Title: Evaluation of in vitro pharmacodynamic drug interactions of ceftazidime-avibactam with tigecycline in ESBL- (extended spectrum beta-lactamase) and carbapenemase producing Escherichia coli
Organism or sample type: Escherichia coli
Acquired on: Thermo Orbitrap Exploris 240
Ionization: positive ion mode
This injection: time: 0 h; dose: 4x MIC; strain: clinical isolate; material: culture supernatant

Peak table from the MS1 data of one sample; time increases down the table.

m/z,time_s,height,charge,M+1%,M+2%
570.278,803,5.2e5,2,40,-
695.328,803,8.3e5,2,92,-
490.250,804,3.5e6,1,20,-
557.303,804,2.9e6,1,22,5
103.123,804,1.1e6,-,-,-
376.219,804,5.7e5,-,-,-
390.198,804,5.2e5,-,-,-
507.277,805,2.9e6,2,51,-
331.208,805,1.4e6,1,18,-
662.311,805,5.3e5,2,84,-
285.203,806,4.2e6,1,12,-
218.150,806,2.7e6,1,11,-
388.219,806,6.2e5,1,17,-
143.105,806,6.0e5,-,-,-
247.658,806,5.7e5,-,-,-
90.055,807,2.1e6,-,-,-
205.118,807,5.2e5,-,-,-
72.081,808,2.9e6,-,-,-
120.081,808,1.4e6,-,-,-
258.145,808,7.7e5,-,-,-
118.086,809,3.3e6,-,-,-
249.045,809,1.5e6,-,-,-
156.077,809,1.4e6,-,-,-
245.038,809,7.9e5,-,-,-
241.031,809,5.9e5,-,-,-
304.174,810,7.6e5,-,-,-
278.651,810,6.3e5,2,25,-
304.161,811,1.7e6,1,10,-
74.060,811,9.1e5,-,-,-
70.065,812,3.7e6,-,-,-
104.070,812,2.1e6,-,-,-
175.119,813,2.6e6,-,-,-
90.055,813,2.2e6,-,-,-
526.243,814,5.7e5,2,47,-
213.098,815,5.3e6,1,8,-
690.312,815,9.7e5,2,62,-
555.277,815,9.2e5,1,28,-
501.375,816,1.0e6,1,23,-
104.070,816,2.0e6,-,-,-
290.146,816,1.2e6,1,14,-
